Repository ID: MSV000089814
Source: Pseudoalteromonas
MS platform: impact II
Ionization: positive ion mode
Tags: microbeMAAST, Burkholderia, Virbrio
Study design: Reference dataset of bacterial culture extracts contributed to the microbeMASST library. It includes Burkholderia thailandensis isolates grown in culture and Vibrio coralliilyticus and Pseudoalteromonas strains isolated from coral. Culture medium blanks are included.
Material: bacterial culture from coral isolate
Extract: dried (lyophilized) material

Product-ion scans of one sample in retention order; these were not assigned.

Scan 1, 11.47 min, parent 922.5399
<peak_mz>428.2665 427.2642 426.2608 408.2504 365.2092 286.2455 285.2421 254.2474 216.0628</peak_mz>
<int>22 197 1000 52 34 109 603 40 30</int>

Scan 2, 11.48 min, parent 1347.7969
<peak_mz>1347.7961 853.5206 852.5175 851.5138 427.2645 426.2609 409.2543 408.2505 286.2458 285.2422</peak_mz>
<int>32 39 160 404 190 1000 34 182 41 256</int>

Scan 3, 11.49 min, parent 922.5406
<peak_mz>428.2674 427.2644 426.2612 408.2509 365.2088 286.2459 285.2425 254.2480 216.0633 155.0100</peak_mz>
<int>25 200 1000 58 43 130 707 48 38 23</int>

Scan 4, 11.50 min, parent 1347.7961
<peak_mz>1347.7953 853.5217 852.5168 851.5145 427.2649 426.2612 409.2545 408.2506 286.2458 285.2423</peak_mz>
<int>31 36 155 392 191 1000 30 191 40 245</int>

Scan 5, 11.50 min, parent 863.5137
<peak_mz>863.5140 439.2660 438.2618 427.2650 426.2616 298.2472 297.2424 286.2472 285.2426 216.0624</peak_mz>
<int>245 186 1000 165 873 139 748 124 738 75</int>

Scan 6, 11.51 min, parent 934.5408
<peak_mz>439.2649 438.2609 427.2642 426.2610 420.2509 298.2460 297.2423 285.2426 216.0634 155.0101</peak_mz>
<int>214 1000 80 775 61 117 703 485 61 61</int>

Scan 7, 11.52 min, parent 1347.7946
<peak_mz>1347.7970 853.5246 852.5194 851.5163 427.2655 426.2619 409.2550 408.2510 286.2467 285.2425</peak_mz>
<int>31 35 157 402 186 1000 35 187 40 227</int>

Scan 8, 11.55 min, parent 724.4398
<peak_mz>427.2667 426.2616 408.2512 286.2467 285.2429 254.2480 216.0648 155.0101</peak_mz>
<int>154 1000 65 112 775 55 38 25</int>

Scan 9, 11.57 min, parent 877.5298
<peak_mz>877.5300 453.2809 452.2773 427.2654 426.2611 312.2617 311.2581 286.2461 285.2426 216.0635</peak_mz>
<int>90 102 460 69 352 194 1000 50 278 26</int>

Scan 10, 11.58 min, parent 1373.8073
<peak_mz>878.5346 877.5312 453.2818 452.2780 427.2651 426.2621 408.2516 312.2621 311.2583 285.2426</peak_mz>
<int>199 490 84 425 100 517 100 189 1000 131</int>

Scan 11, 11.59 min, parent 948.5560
<peak_mz>453.2803 452.2769 312.2615 311.2582</peak_mz>
<int>112 504 196 1000</int>

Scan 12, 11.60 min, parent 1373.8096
<peak_mz>878.5337 877.5299 453.2795 452.2769 427.2653 426.2616 408.2511 312.2609 311.2579 285.2421</peak_mz>
<int>214 540 90 445 91 511 95 196 1000 129</int>

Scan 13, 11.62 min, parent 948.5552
<peak_mz>453.2800 452.2767 313.2644 312.2612 311.2578</peak_mz>
<int>111 499 21 197 1000</int>

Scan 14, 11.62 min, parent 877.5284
<peak_mz>877.5307 453.2805 452.2767 427.2650 426.2609 312.2623 311.2582 286.2469 285.2429 216.0632</peak_mz>
<int>91 92 433 64 337 192 1000 54 277 28</int>

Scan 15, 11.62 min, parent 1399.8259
<peak_mz>1399.8260 905.5524 904.5489 903.5464 453.2806 452.2768 313.2642 312.2611 311.2579</peak_mz>
<int>32 29 122 271 109 491 23 189 1000</int>

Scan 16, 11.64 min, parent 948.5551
<peak_mz>453.2797 452.2765 312.2609 311.2578</peak_mz>
<int>120 524 203 1000</int>

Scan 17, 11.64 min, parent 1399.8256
<peak_mz>1399.8259 905.5509 904.5485 903.5452 453.2802 452.2767 312.2608 311.2576</peak_mz>
<int>30 32 122 271 109 499 185 1000</int>

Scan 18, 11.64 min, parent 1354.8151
<peak_mz>1354.8153 905.5527 904.5485 903.5455 453.2802 452.2768 313.2627 312.2617 311.2578</peak_mz>
<int>78 30 112 257 87 418 20 199 1000</int>

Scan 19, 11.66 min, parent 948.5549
<peak_mz>453.2803 452.2771 312.2615 311.2582</peak_mz>
<int>119 510 194 1000</int>

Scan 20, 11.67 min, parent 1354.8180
<peak_mz>1354.8167 905.5505 904.5491 903.5455 454.2830 453.2807 452.2773 312.2613 311.2581</peak_mz>
<int>188 23 94 221 32 203 1000 143 778</int>

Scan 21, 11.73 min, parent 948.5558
<peak_mz>453.2795 452.2761 313.2639 312.2610 311.2576</peak_mz>
<int>129 559 22 196 1000</int>

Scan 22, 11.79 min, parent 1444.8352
<peak_mz>950.5641 949.5582 948.5558 947.5574 946.5517 453.2807 452.2767 434.2665 312.2611 311.2576</peak_mz>
<int>47 178 420 75 113 211 1000 105 174 943</int>

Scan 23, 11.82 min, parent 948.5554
<peak_mz>495.2853 454.2831 453.2794 452.2759 434.2662 391.2237 312.2610 311.2574 280.2631 216.0630</peak_mz>
<int>44 31 220 1000 39 20 129 650 37 28</int>

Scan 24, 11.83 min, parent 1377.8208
<peak_mz>1355.8162 1354.8142 904.5460 903.5435 454.2806 453.2800 452.2763 434.2656 312.2608 311.2573</peak_mz>
<int>54 79 105 189 41 240 1000 82 36 178</int>

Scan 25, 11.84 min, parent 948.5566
<peak_mz>495.2850 454.2819 453.2793 452.2761 434.2663 312.2611 311.2576 280.2629 216.0629 155.0102</peak_mz>
<int>47 30 226 1000 46 130 626 39 32 22</int>

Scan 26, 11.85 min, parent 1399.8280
<peak_mz>905.5508 904.5469 903.5444 454.2826 453.2800 452.2765 435.2696 434.2660 312.2611 311.2576</peak_mz>
<int>38 149 325 30 215 1000 30 152 53 269</int>

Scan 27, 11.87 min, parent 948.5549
<peak_mz>495.2846 454.2827 453.2797 452.2762 434.2661 391.2246 312.2612 311.2575 280.2635 216.0633</peak_mz>
<int>48 27 228 1000 45 22 122 611 40 34</int>

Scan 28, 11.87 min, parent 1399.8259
<peak_mz>905.5513 904.5480 903.5452 454.2832 453.2802 452.2764 435.2692 434.2661 312.2614 311.2574</peak_mz>
<int>40 155 353 34 224 1000 32 154 45 245</int>

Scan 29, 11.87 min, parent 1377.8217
<peak_mz>1355.8176 1354.8134 905.5491 904.5486 903.5443 454.2830 453.2796 452.2767 434.2672 311.2590</peak_mz>
<int>52 65 26 86 210 37 226 1000 89 115</int>

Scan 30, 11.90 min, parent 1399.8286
<peak_mz>1399.8235 905.5499 904.5479 903.5447 453.2797 452.2764 435.2696 434.2658 312.2612 311.2574</peak_mz>
<int>34 40 168 381 221 1000 34 151 43 234</int>

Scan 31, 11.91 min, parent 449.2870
<peak_mz>434.2670 391.2251 312.2619 311.2582 280.2638 216.0632 155.0103 121.1013 95.0857 83.0857</peak_mz>
<int>243 59 42 1000 116 36 27 30 30 31</int>

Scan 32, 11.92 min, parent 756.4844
<peak_mz>454.2822 453.2803 452.2776 434.2669 312.2621 311.2586 280.2638 237.2210 216.0638 155.0106</peak_mz>
<int>37 173 1000 62 130 718 58 23 33 35</int>

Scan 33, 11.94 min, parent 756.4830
<peak_mz>454.2840 453.2822 452.2774 434.2677 312.2613 311.2589 280.2638 216.0636 155.0105</peak_mz>
<int>30 199 1000 62 125 688 69 24 32</int>

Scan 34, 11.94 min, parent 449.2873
<peak_mz>434.2666 391.2247 312.2622 311.2583 280.2640 216.0630 155.0105 121.1012 95.0857 83.0855</peak_mz>
<int>235 61 45 1000 119 37 31 28 32 30</int>

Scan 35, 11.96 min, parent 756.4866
<peak_mz>454.2817 453.2809 452.2765 434.2664 312.2619 311.2583 280.2631 273.1910 216.0638 155.0101</peak_mz>
<int>27 200 1000 52 115 699 56 21 21 32</int>

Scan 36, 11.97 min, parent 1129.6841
<peak_mz>905.5509 904.5490 903.5447 453.2804 452.2775 435.2728 434.2671 391.2253 312.2618 311.2582</peak_mz>
<int>78 288 620 213 1000 49 204 61 172 804</int>

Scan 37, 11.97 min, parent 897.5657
<peak_mz>897.5632 879.5496 535.3851 464.3481 452.2769 434.2671 311.2579 280.2636 216.0619 155.0112</peak_mz>
<int>329 38 37 43 1000 52 900 60 34 42</int>

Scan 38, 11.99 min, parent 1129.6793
<peak_mz>905.5491 904.5479 903.5440 453.2805 452.2766 434.2659 391.2231 312.2612 311.2577 280.2625</peak_mz>
<int>65 250 542 199 1000 185 47 141 713 49</int>

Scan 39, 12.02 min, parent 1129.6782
<peak_mz>905.5521 904.5487 903.5450 453.2814 452.2770 435.2715 434.2668 391.2245 312.2610 311.2582</peak_mz>
<int>67 248 570 207 1000 48 201 55 146 785</int>

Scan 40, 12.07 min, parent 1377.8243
<peak_mz>1355.8116 1354.8137 923.5787 904.5463 903.5450 454.2824 453.2801 452.2760 434.2657 311.2585</peak_mz>
<int>56 76 27 106 223 34 225 1000 76 92</int>

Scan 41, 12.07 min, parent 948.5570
<peak_mz>495.2841 454.2819 453.2797 452.2762 434.2657 312.2610 311.2577 280.2632 216.0630 155.0100</peak_mz>
<int>25 32 223 1000 48 130 623 50 40 31</int>

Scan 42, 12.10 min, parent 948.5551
<peak_mz>454.2829 453.2789 452.2761 434.2661 391.2252 312.2614 311.2578 280.2636 216.0632 155.0101</peak_mz>
<int>31 226 1000 47 24 118 644 42 43 27</int>

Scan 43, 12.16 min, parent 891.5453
<peak_mz>891.5450 453.2808 452.2768 441.2806 440.2772 312.2617 311.2580 300.2616 299.2581 216.0635</peak_mz>
<int>219 232 1000 151 794 131 703 115 614 76</int>

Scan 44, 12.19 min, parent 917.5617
<peak_mz>917.5632 467.2971 466.2928 453.2808 452.2774 326.2773 325.2739 312.2618 311.2581 216.0631</peak_mz>
<int>105 94 435 91 401 209 1000 60 301 29</int>

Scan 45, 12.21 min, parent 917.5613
<peak_mz>917.5620 467.2964 466.2925 453.2803 452.2769 326.2772 325.2739 312.2615 311.2581 216.0636</peak_mz>
<int>93 99 427 88 410 202 1000 56 292 29</int>

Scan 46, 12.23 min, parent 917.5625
<peak_mz>917.5604 467.2954 466.2920 453.2794 452.2763 326.2769 325.2733 312.2614 311.2577 216.0629</peak_mz>
<int>102 97 428 94 418 218 1000 58 306 31</int>

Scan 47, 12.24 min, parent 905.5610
<peak_mz>905.5593 467.2954 466.2917 452.2762 441.2791 440.2764 326.2765 325.2731 311.2585 299.2576</peak_mz>
<int>109 124 429 286 57 321 212 1000 213 292</int>

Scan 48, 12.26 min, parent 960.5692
<peak_mz>960.5674 467.2952 466.2915 326.2766 325.2730</peak_mz>
<int>25 85 487 155 1000</int>

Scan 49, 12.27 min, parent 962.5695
<peak_mz>467.2953 466.2913 326.2766 325.2728</peak_mz>
<int>112 479 215 1000</int>

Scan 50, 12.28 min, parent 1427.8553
<peak_mz>1427.8551 933.5801 932.5779 931.5753 467.2954 466.2920 327.2793 326.2764 325.2730</peak_mz>
<int>39 36 141 305 114 496 21 198 1000</int>

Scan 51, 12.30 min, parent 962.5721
<peak_mz>467.2954 466.2922 327.2808 326.2769 325.2736</peak_mz>
<int>118 497 22 214 1000</int>

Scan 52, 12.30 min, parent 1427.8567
<peak_mz>1427.8593 933.5825 932.5803 931.5765 467.2960 466.2927 326.2770 325.2735</peak_mz>
<int>39 36 139 299 106 491 197 1000</int>

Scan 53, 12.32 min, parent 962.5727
<peak_mz>467.2963 466.2925 327.2811 326.2772 325.2739</peak_mz>
<int>118 497 25 207 1000</int>

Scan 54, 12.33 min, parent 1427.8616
<peak_mz>1427.8572 933.5834 932.5801 931.5777 468.2990 467.2968 466.2935 448.2824 326.2776 325.2737</peak_mz>
<int>48 39 161 362 22 112 518 24 195 1000</int>

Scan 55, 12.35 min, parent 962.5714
<peak_mz>467.2961 466.2922 353.2679 327.2805 326.2769 325.2737 294.2793 216.0630</peak_mz>
<int>164 667 30 22 199 1000 24 21</int>

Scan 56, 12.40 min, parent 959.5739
<peak_mz>959.5706 495.2898 494.2869 467.2947 466.2918 354.2716 353.2678 326.2768 325.2731 294.2799</peak_mz>
<int>132 136 394 169 867 206 1000 107 679 38</int>

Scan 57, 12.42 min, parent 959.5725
<peak_mz>959.5712 495.2892 494.2869 467.2967 466.2922 354.2724 353.2682 326.2775 325.2735 237.2219</peak_mz>
<int>131 107 386 127 659 219 1000 79 490 35</int>

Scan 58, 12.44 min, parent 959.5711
<peak_mz>959.5707 495.2901 494.2870 467.2959 466.2917 354.2714 353.2682 326.2771 325.2737 237.2213</peak_mz>
<int>123 110 373 94 540 207 1000 71 398 31</int>

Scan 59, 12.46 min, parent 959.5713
<peak_mz>959.5691 495.2894 494.2868 467.2959 466.2917 354.2720 353.2681 326.2767 325.2731 237.2209</peak_mz>
<int>130 115 373 89 437 203 1000 58 347 30</int>

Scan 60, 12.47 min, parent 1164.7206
<peak_mz>933.5815 932.5806 931.5751 468.2980 467.2963 466.2922 449.2833 448.2822 326.2780 325.2733</peak_mz>
<int>54 169 359 40 231 1000 32 117 54 213</int>

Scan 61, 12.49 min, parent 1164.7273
<peak_mz>933.5787 932.5784 931.5764 468.2983 467.2956 466.2918 449.2843 448.2816 326.2771 325.2736</peak_mz>
<int>49 187 405 32 230 1000 38 132 56 238</int>

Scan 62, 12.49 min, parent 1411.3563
<peak_mz>1396.8636 959.5719 932.5812 931.5755 494.2870 467.2952 466.2925 448.2813 353.2681 325.2733</peak_mz>
<int>50 63 88 197 159 231 1000 72 152 107</int>

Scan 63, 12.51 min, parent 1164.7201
<peak_mz>933.5839 932.5795 931.5754 468.3001 467.2971 466.2928 449.2847 448.2825 326.2783 325.2741</peak_mz>
<int>60 167 369 35 233 1000 24 120 42 232</int>

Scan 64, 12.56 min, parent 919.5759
<peak_mz>919.5754 467.2957 466.2920 454.2918 452.2776 326.2763 325.2734 314.2756 313.2736 311.2590</peak_mz>
<int>268 207 1000 623 142 165 756 155 864 154</int>

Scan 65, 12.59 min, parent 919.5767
<peak_mz>919.5770 467.2956 466.2923 455.2961 454.2925 326.2777 325.2736 314.2783 313.2732 311.2578</peak_mz>
<int>274 236 1000 128 650 135 673 149 699 81</int>

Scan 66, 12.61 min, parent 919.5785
<peak_mz>919.5744 467.2957 466.2916 455.2944 454.2917 452.2762 326.2772 325.2734 314.2773 313.2733</peak_mz>
<int>254 225 1000 140 669 87 152 710 131 667</int>

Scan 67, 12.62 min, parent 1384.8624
<peak_mz>1384.8629 931.5757 920.5812 919.5759 467.2963 466.2919 454.2928 448.2811 325.2729 313.2731</peak_mz>
<int>128 168 88 230 233 1000 328 139 194 98</int>

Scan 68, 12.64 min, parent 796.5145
<peak_mz>467.2959 466.2914 448.2804 326.2772 325.2733 294.2787 216.0612 155.0100</peak_mz>
<int>229 1000 54 155 722 58 47 42</int>

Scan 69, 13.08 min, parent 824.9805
<peak_mz>425.9820 424.9876 423.9853 403.9983 402.0034</peak_mz>
<int>114 178 1000 37 48</int>

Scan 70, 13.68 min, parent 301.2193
<peak_mz>301.2197 273.2246 97.1014 95.0854 93.0690 83.0851 81.0695 69.0692</peak_mz>
<int>1000 52 80 97 48 101 67 43</int>

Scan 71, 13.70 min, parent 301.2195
<peak_mz>301.2193 273.2250 97.1014 95.0857 93.0705 83.0853 81.0693 69.0703</peak_mz>
<int>1000 59 66 76 51 140 89 60</int>

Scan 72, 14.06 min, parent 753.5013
<peak_mz>389.2487 388.2452 357.2228 356.2196</peak_mz>
<int>208 1000 23 162</int>

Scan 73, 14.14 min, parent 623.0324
<peak_mz>623.0322 558.0172 540.0056 477.9886 475.9928 455.9878 413.9767 393.9713 351.9607 331.9532</peak_mz>
<int>1000 266 659 378 337 285 234 332 182 222</int>

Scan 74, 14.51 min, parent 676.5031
<peak_mz>513.3757 512.8737 512.3722 352.2544 351.2508 349.2462 348.7439 348.2425 230.1348</peak_mz>
<int>59 165 279 180 1000 64 241 599 97</int>

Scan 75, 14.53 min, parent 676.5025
<peak_mz>513.3769 512.8748 512.3721 352.2546 351.2504 349.2444 348.7440 348.2422 294.2066 230.1349</peak_mz>
<int>59 175 281 169 1000 52 220 542 24 106</int>

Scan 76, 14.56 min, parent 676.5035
<peak_mz>513.3739 512.8737 512.3719 352.2548 351.2507 349.2450 348.7442 348.2426 294.2075 230.1354</peak_mz>
<int>62 158 263 159 1000 50 217 509 29 124</int>

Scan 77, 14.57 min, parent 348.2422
<peak_mz>348.2420 311.2574 311.1896 293.1812 237.2207 230.1327 131.0017 112.0277 95.0860 83.0852</peak_mz>
<int>1000 136 278 194 271 100 234 123 125 98</int>

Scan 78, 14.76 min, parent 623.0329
<peak_mz>623.0309 558.0186 540.0060 477.9904 475.9955 455.9872 415.9723 413.9797 393.9706 351.9598</peak_mz>
<int>1000 270 671 362 280 245 196 247 356 178</int>

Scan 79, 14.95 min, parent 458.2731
<peak_mz>458.2694 440.2610 295.2647 217.1405 216.1379 165.0192 164.0167 146.0594</peak_mz>
<int>49 172 54 45 248 75 1000 88</int>

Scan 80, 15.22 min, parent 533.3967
<peak_mz>533.3973 363.2587 362.7595 362.2577 325.2058 307.1953 237.1436 223.0487 200.1241 112.0278</peak_mz>
<int>305 111 437 1000 237 228 326 126 112 170</int>

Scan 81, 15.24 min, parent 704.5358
<peak_mz>534.3986 533.8975 533.3962 366.2700 365.2667 363.2615 362.7601 362.2586 237.1433</peak_mz>
<int>49 145 189 137 1000 45 179 422 55</int>

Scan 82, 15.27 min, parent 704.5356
<peak_mz>534.3989 533.8968 533.3948 366.2695 365.2661 363.2601 362.7594 362.2582 237.1433</peak_mz>
<int>44 115 197 142 1000 48 161 389 61</int>

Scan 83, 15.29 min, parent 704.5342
<peak_mz>534.3990 533.8973 533.3950 366.2695 365.2659 363.2612 362.7590 362.2579 237.1429</peak_mz>
<int>43 130 199 152 1000 46 177 421 60</int>

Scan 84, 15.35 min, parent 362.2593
<peak_mz>362.2589 329.2523 325.2064 307.1942 251.2376 131.0015 124.0873 112.0276 83.0860 81.0700</peak_mz>
<int>1000 207 315 177 189 222 279 137 136 141</int>

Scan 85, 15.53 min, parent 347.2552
<peak_mz>347.2556 136.0383</peak_mz>
<int>1000 40</int>

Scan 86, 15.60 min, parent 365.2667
<peak_mz>365.2660 116.0704 70.0647</peak_mz>
<int>1000 57 32</int>

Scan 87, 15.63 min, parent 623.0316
<peak_mz>623.0317 558.0171 540.0059 477.9900 475.9938 455.9874 415.9730 413.9768 393.9702 331.9533</peak_mz>
<int>1000 295 831 431 339 311 219 240 372 260</int>

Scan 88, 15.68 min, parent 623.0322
<peak_mz>623.0312 558.0168 540.0057 477.9895 475.9940 455.9884 415.9726 413.9776 393.9701 331.9539</peak_mz>
<int>1000 322 795 448 311 264 191 246 426 282</int>

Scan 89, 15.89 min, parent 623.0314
<peak_mz>623.0328 558.0173 540.0066 477.9901 475.9926 455.9895 415.9715 413.9791 393.9714 331.9534</peak_mz>
<int>1000 338 825 390 346 309 254 206 391 233</int>

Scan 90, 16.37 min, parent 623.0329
<peak_mz>623.0311 558.0164 540.0059 477.9885 475.9935 455.9870 415.9727 413.9767 393.9709 331.9542</peak_mz>
<int>1000 309 898 433 346 316 210 283 447 259</int>

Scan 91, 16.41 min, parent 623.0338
<peak_mz>623.0305 558.0158 540.0054 477.9889 475.9933 455.9872 415.9716 413.9771 393.9706 331.9537</peak_mz>
<int>1000 289 803 428 334 321 191 267 423 255</int>

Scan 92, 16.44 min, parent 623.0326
<peak_mz>623.0311 558.0176 540.0059 477.9898 475.9942 455.9861 415.9723 413.9760 393.9707 331.9535</peak_mz>
<int>1000 291 830 452 353 295 198 283 393 285</int>

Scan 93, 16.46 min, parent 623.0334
<peak_mz>623.0309 558.0175 540.0068 477.9892 475.9938 455.9872 415.9720 413.9783 393.9716 331.9535</peak_mz>
<int>1000 296 865 447 335 345 253 272 447 304</int>

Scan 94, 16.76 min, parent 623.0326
<peak_mz>623.0314 558.0137 540.0070 477.9890 475.9951 455.9870 413.9765 393.9709 351.9603 331.9537</peak_mz>
<int>1000 305 803 477 343 255 257 442 199 294</int>

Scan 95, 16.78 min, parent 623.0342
<peak_mz>623.0327 558.0156 540.0065 477.9904 475.9937 455.9871 413.9775 393.9708 331.9539 289.9440</peak_mz>
<int>1000 263 699 435 294 271 221 437 276 174</int>

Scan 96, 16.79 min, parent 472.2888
<peak_mz>472.2846 440.2623 309.2784 277.2545 216.1387 173.0962 165.0192 164.0164 146.0605 95.0856</peak_mz>
<int>107 100 62 46 203 85 81 1000 87 46</int>

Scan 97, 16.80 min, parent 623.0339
<peak_mz>623.0311 558.0167 540.0063 477.9892 475.9933 455.9871 415.9723 413.9770 393.9709 331.9536</peak_mz>
<int>1000 315 849 436 346 288 228 309 454 278</int>

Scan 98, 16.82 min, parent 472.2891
<peak_mz>472.2877 440.2617 309.2782 307.2634 277.2519 216.1386 165.0196 164.0164 146.0602 95.0859</peak_mz>
<int>115 105 66 46 61 242 71 1000 107 45</int>

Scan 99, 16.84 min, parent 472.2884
<peak_mz>472.2875 440.2618 309.2789 307.2633 277.2526 216.1384 165.0196 164.0165 146.0602 95.0855</peak_mz>
<int>121 114 75 53 61 262 80 1000 116 44</int>

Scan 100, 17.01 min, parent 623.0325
<peak_mz>623.0312 558.0156 540.0064 477.9919 475.9937 455.9875 415.9727 413.9762 393.9708 331.9537</peak_mz>
<int>1000 303 751 472 297 249 192 232 396 268</int>

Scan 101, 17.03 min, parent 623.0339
<peak_mz>623.0302 558.0167 540.0057 477.9892 475.9932 455.9867 413.9767 393.9699 331.9535 289.9441</peak_mz>
<int>1000 213 703 285 286 242 230 422 235 169</int>

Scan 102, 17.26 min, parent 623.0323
<peak_mz>623.0315 558.0168 540.0062 477.9892 475.9944 455.9877 415.9720 413.9767 393.9704 331.9541</peak_mz>
<int>1000 325 744 484 320 244 229 254 341 258</int>

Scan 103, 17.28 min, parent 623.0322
<peak_mz>623.0309 558.0165 540.0055 477.9898 475.9941 455.9856 415.9715 413.9757 393.9711 351.9602</peak_mz>
<int>1000 269 707 446 295 257 210 269 372 205</int>

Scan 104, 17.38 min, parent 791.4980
<peak_mz>791.4919 431.2177 401.2784 379.2979 362.2888 361.2852</peak_mz>
<int>656 75 53 97 262 1000</int>

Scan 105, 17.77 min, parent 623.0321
<peak_mz>623.0311 558.0176 540.0052 477.9908 475.9922 455.9885 415.9720 413.9765 393.9703 331.9530</peak_mz>
<int>1000 302 870 418 350 244 192 259 454 282</int>

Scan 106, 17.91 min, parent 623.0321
<peak_mz>623.0313 558.0162 540.0059 477.9887 475.9934 455.9876 415.9715 413.9771 393.9698 331.9537</peak_mz>
<int>1000 310 761 424 324 257 197 247 397 225</int>

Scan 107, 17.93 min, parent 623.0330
<peak_mz>623.0307 558.0172 540.0058 477.9894 475.9939 455.9869 415.9718 413.9769 393.9713 331.9537</peak_mz>
<int>1000 268 763 375 279 261 190 254 401 218</int>

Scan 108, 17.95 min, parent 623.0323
<peak_mz>623.0312 558.0173 540.0063 477.9884 475.9938 455.9882 415.9722 413.9771 393.9704 331.9535</peak_mz>
<int>1000 316 910 467 322 319 226 277 427 265</int>

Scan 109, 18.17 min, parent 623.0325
<peak_mz>623.0321 558.0167 540.0069 477.9903 475.9944 455.9894 415.9731 413.9771 393.9708 331.9538</peak_mz>
<int>1000 244 736 394 288 261 243 226 430 285</int>

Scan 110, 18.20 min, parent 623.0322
<peak_mz>623.0319 558.0167 540.0065 477.9882 475.9932 455.9878 413.9764 393.9710 331.9539 289.9438</peak_mz>
<int>1000 359 816 396 348 270 280 382 245 196</int>

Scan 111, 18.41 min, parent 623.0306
<peak_mz>623.0317 558.0162 540.0061 477.9900 475.9935 455.9872 415.9722 413.9767 393.9708 331.9542</peak_mz>
<int>1000 292 848 448 324 318 217 270 501 289</int>

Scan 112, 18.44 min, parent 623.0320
<peak_mz>623.0320 558.0173 540.0054 477.9897 475.9932 455.9869 415.9730 413.9765 393.9705 331.9535</peak_mz>
<int>1000 313 828 452 350 337 211 284 426 238</int>

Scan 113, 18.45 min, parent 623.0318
<peak_mz>623.0316 558.0164 540.0058 477.9901 475.9938 455.9874 415.9732 413.9764 393.9703 331.9550</peak_mz>
<int>1000 257 744 400 330 247 190 220 407 239</int>

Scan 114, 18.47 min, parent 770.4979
<peak_mz>768.5900 364.2761 363.2721 362.2686 361.2574 360.2533 348.2544 321.2430 311.2583 115.0865</peak_mz>
<int>23 24 218 1000 124 553 30 23 39 44</int>

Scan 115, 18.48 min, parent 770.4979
<peak_mz>364.2737 363.2726 362.2686 361.2568 360.2531 348.2543 311.2589 115.0867</peak_mz>
<int>27 212 1000 133 498 30 41 44</int>

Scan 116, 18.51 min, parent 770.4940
<peak_mz>364.2746 363.2721 362.2686 361.2571 360.2532 348.2527 311.2577 115.0867</peak_mz>
<int>23 206 1000 91 340 20 31 32</int>

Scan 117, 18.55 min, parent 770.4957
<peak_mz>364.2768 363.2730 362.2691 361.2564 360.2538 115.0865</peak_mz>
<int>26 206 1000 36 157 44</int>

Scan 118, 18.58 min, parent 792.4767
<peak_mz>792.4774 364.2756 363.2732 362.2692 197.0803</peak_mz>
<int>175 21 240 1000 24</int>
